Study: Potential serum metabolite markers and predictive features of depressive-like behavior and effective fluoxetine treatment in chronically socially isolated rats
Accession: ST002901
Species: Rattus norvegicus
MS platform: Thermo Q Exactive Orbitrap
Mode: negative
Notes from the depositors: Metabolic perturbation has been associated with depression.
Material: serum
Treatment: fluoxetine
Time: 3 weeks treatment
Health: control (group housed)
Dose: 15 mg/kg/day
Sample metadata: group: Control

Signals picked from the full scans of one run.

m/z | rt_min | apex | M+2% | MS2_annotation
89.0251 | 0.20 | 4.9e6 | - |
240.9792 | 0.85 | 4.8e7 | 5 |
265.1478 | 0.85 | 1.5e7 | - |
293.1791 | 0.85 | 1.5e7 | - | C14H29O4S-
279.1634 | 0.85 | 1.4e7 | - |
309.1737 | 0.85 | 1.6e6 | - |
337.2053 | 0.85 | 1.0e6 | - |
381.2312 | 0.85 | 6.8e5 | - |
230.9972 | 0.91 | 7.9e7 | - |
151.0411 | 0.91 | 1.6e7 | - |
161.0230 | 0.97 | 2.2e7 | - |
325.1843 | 0.97 | 6.7e6 | - | C18H29O3S-
311.1687 | 0.97 | 5.0e6 | - | C17H27O3S-
351.2177 | 0.97 | 1.8e6 | - |
339.1998 | 0.97 | 1.6e6 | - |
141.1298 | 0.97 | 1.2e6 | - |
297.1529 | 0.97 | 1.2e6 | - |
209.1189 | 0.97 | 8.0e5 | - |
453.2863 | 1.02 | 1.8e7 | - | cholic acid, C24H40O5 [M+HCOO]-
129.0571 | 1.02 | 7.4e6 | - |
112.9871 | 1.02 | 6.2e6 | - |
375.1848 | 1.02 | 4.2e6 | - |
799.5729 | 1.02 | 3.4e6 | - |
131.0727 | 1.02 | 1.9e6 | - |
367.2128 | 1.02 | 1.3e6 | - |
181.0880 | 1.02 | 1.3e6 | - |
187.0984 | 1.02 | 1.0e6 | - |
291.0663 | 1.02 | 9.0e5 | - |
91.0044 | 1.02 | 8.2e5 | - |
144.0466 | 1.02 | 6.3e5 | - |
199.0078 | 1.02 | 5.8e5 | - |
149.9956 | 1.07 | 1.9e6 | - |
197.8087 | 1.07 | 1.2e6 | - |
195.8116 | 1.07 | 1.0e6 | - |
199.8057 | 1.07 | 6.2e5 | - |
61.9882 | 1.13 | 2.5e6 | - |
185.1191 | 1.19 | 4.6e6 | - |
311.2230 | 1.19 | 1.0e6 | - |
141.1298 | 1.19 | 9.6e5 | - |
335.2230 | 1.25 | 2.2e6 | - |
187.1348 | 1.25 | 1.2e6 | - |
157.0880 | 1.25 | 1.1e6 | - |
181.0880 | 1.25 | 7.2e5 | - |
240.9793 | 1.36 | 5.6e7 | 4 |
437.2910 | 1.36 | 6.0e6 | - | C25H41O6-
161.0230 | 1.36 | 5.0e6 | - |
61.9882 | 1.36 | 3.3e6 | - |
391.2855 | 1.36 | 2.6e6 | - |
187.0985 | 1.36 | 1.2e6 | - |
229.1449 | 1.36 | 1.2e6 | - |
351.2177 | 1.36 | 6.0e5 | - |
129.0571 | 1.42 | 1.6e7 | - |
117.0571 | 1.42 | 5.6e6 | - |
137.0256 | 1.42 | 3.7e6 | - |
131.0726 | 1.42 | 2.5e6 | - |
145.0518 | 1.42 | 2.4e6 | - |
161.0466 | 1.48 | 2.6e6 | - |
230.9972 | 1.53 | 7.0e8 | - |
151.0410 | 1.53 | 1.1e8 | - | C8H7O3-
201.0234 | 1.53 | 8.3e7 | - |
178.0518 | 1.53 | 7.5e7 | - |
90.0282 | 1.53 | 1.3e7 | - |
265.1477 | 1.53 | 2.7e6 | - |
165.0565 | 1.53 | 1.9e6 | - |
159.0672 | 1.53 | 1.3e6 | - |
79.9566 | 1.53 | 7.5e5 | - |
161.0829 | 1.53 | 6.6e5 | - |
112.9869 | 1.58 | 3.8e7 | - |
89.0219 | 1.58 | 7.1e6 | - |
453.2856 | 1.58 | 7.1e6 | - |
407.2801 | 1.58 | 5.5e6 | - |
189.0775 | 1.58 | 4.2e6 | - |
147.0673 | 1.58 | 3.8e6 | - |
187.0426 | 1.58 | 2.1e6 | - |
89.0472 | 1.58 | 1.9e6 | - |
89.0203 | 1.58 | 1.2e6 | - |
118.9054 | 1.58 | 1.2e6 | - |
71.0139 | 1.58 | 1.2e6 | - |
116.9084 | 1.58 | 1.1e6 | - |
89.0196 | 1.58 | 9.8e5 | - |
443.2569 | 1.58 | 8.1e5 | - |
89.0250 | 1.64 | 4.7e8 | 1 |
131.0361 | 1.64 | 1.8e7 | - |
115.0413 | 1.64 | 4.0e6 | - |
239.9974 | 1.64 | 3.9e6 | - |
175.0619 | 1.64 | 3.5e6 | - |
87.0093 | 1.64 | 2.3e6 | - |
160.0414 | 1.64 | 6.6e5 | - |
89.0250 | 1.69 | 3.1e8 | 2 |
204.0670 | 1.69 | 2.0e6 | - |
133.0518 | 1.75 | 1.5e7 | 1 |
90.0282 | 1.75 | 7.7e6 | - |
225.0442 | 1.75 | 7.2e5 | - |
218.1037 | 1.80 | 1.6e7 | - |
129.0206 | 1.80 | 2.8e6 | - |
89.0284 | 1.80 | 1.1e6 | - |
254.0801 | 1.80 | 9.1e5 | - |
464.3013 | 1.86 | 1.4e6 | - |
61.9882 | 1.86 | 1.4e6 | - |
188.0935 | 1.86 | 9.6e5 | - |
321.0435 | 1.86 | 7.2e5 | - |
333.0074 | 1.86 | 6.9e5 | - | C15H9O7S-
462.2860 | 1.91 | 2.6e6 | - |
259.0755 | 1.91 | 5.9e5 | - |
277.0594 | 1.97 | 2.9e6 | - |
287.0883 | 1.97 | 2.5e6 | - |
73.0295 | 1.97 | 2.3e6 | - |
241.0832 | 1.97 | 1.9e6 | - |
279.0565 | 1.97 | 8.7e5 | - |
304.0784 | 1.97 | 7.7e5 | - |
117.0207 | 2.02 | 5.3e7 | 1 |
482.2942 | 2.08 | 9.9e5 | - |
116.0367 | 2.19 | 1.4e6 | - |
75.0089 | 2.19 | 1.3e6 | - |
464.3014 | 2.19 | 7.9e5 | - |
157.9019 | 2.19 | 6.2e5 | - |
178.8813 | 2.19 | 6.1e5 | 39 |
211.0288 | 2.30 | 7.5e6 | 4 |
242.9969 | 2.30 | 2.7e6 | - | C9H7O6S-
161.0465 | 2.36 | 2.2e6 | 7 | C6H9O5-
222.0810 | 2.36 | 1.4e6 | - |
181.0515 | 2.41 | 4.4e6 | - |
217.0528 | 2.41 | 7.0e5 | - |
188.0030 | 2.47 | 2.7e6 | - |
61.9882 | 2.47 | 1.3e6 | - |
87.0093 | 2.52 | 3.7e6 | - |
160.0625 | 2.52 | 1.7e6 | - |
146.0469 | 2.52 | 5.9e5 | - |
607.4213 | 2.64 | 1.3e6 | 8 |
210.0235 | 2.64 | 6.4e5 | - |
204.9817 | 2.69 | 1.5e6 | - | C6H5O6S-
263.0438 | 2.69 | 9.0e5 | - |
273.0726 | 2.69 | 9.0e5 | - |
227.0678 | 2.69 | 6.8e5 | - |
579.3905 | 2.75 | 6.8e6 | 7 |
87.0093 | 2.75 | 5.6e6 | 1 |
133.0518 | 2.75 | 2.1e6 | - |
115.0049 | 2.75 | 1.3e6 | - |
615.3672 | 2.75 | 5.8e5 | 32 |
89.0250 | 2.80 | 5.8e7 | - |
337.0541 | 2.80 | 3.1e6 | - |
165.0235 | 2.80 | 3.0e6 | 5 |
551.3586 | 2.80 | 2.6e6 | 6 |
217.0179 | 2.80 | 9.6e5 | - | C8H9O5S-
242.0130 | 2.80 | 6.5e5 | - | C9H8NO5S-
226.0184 | 2.91 | 9.4e6 | 5 |
242.9969 | 2.91 | 3.4e6 | 4 | C9H7O6S-
82.9545 | 2.91 | 2.6e6 | - |
496.2736 | 2.91 | 1.2e6 | - |
691.3274 | 2.91 | 7.0e5 | - |
128.0366 | 2.97 | 3.4e7 | 1 |
273.0075 | 2.97 | 1.5e7 | 4 |
464.3014 | 2.97 | 3.6e6 | 5 | glycocholic acid, C26H43NO6 [M-H]-
182.0468 | 2.97 | 3.0e6 | - |
193.0511 | 2.97 | 1.3e6 | - |
257.0780 | 2.97 | 1.3e6 | - |
215.1043 | 2.97 | 1.1e6 | - | C9H16N2O4 [M-H]-
134.0503 | 2.97 | 9.7e5 | - |
160.0413 | 2.97 | 8.0e5 | - |
138.0572 | 2.97 | 7.2e5 | - |
593.3444 | 2.97 | 6.4e5 | - |
239.9975 | 3.02 | 2.4e6 | 5 | C9H6NO5S-
179.0028 | 3.02 | 1.4e6 | - |
258.0079 | 3.02 | 9.1e5 | - |
161.0466 | 3.02 | 8.0e5 | 37 |
160.0447 | 3.02 | 7.0e5 | - |
268.9972 | 3.02 | 5.8e5 | - |
242.0132 | 3.18 | 1.6e6 | - |
245.0126 | 3.24 | 2.8e6 | 5 | C9H9O6S-
110.9771 | 3.29 | 2.5e6 | - |
206.0463 | 3.29 | 5.7e5 | - |
126.9063 | 3.40 | 6.2e7 | - |
217.0528 | 3.40 | 9.6e5 | - |
61.9883 | 3.45 | 8.6e6 | - |
297.0977 | 3.45 | 8.1e6 | - |
242.9968 | 3.45 | 2.6e6 | 4 | C9H7O6S-
171.0420 | 3.45 | 9.6e5 | - |
229.0389 | 3.45 | 6.6e5 | - |
89.0250 | 3.51 | 1.4e8 | 1 |
119.0362 | 3.51 | 7.7e7 | 1 |
226.0183 | 3.51 | 2.4e7 | 4 |
128.0366 | 3.51 | 1.9e7 | - |
246.9918 | 3.51 | 1.5e7 | 4 |
510.2526 | 3.51 | 1.4e7 | - |
261.0071 | 3.51 | 6.0e6 | 4 |
133.0518 | 3.51 | 3.1e6 | - |
496.2734 | 3.51 | 2.6e6 | - |
167.0358 | 3.51 | 2.5e6 | - |
115.0050 | 3.51 | 2.2e6 | - |
512.2690 | 3.51 | 1.7e6 | - |
129.0570 | 3.51 | 1.6e6 | - |
621.4010 | 3.51 | 1.1e6 | - |
112.9870 | 3.51 | 1.1e6 | - |
103.0411 | 3.51 | 1.0e6 | - |
161.0464 | 3.51 | 1.0e6 | 20 |
117.0207 | 3.51 | 9.8e5 | - |
225.0884 | 3.51 | 9.6e5 | - | C10H13N2O4-
126.9371 | 3.51 | 9.3e5 | - |
149.9955 | 3.51 | 9.3e5 | - |
333.0074 | 3.51 | 9.0e5 | - |
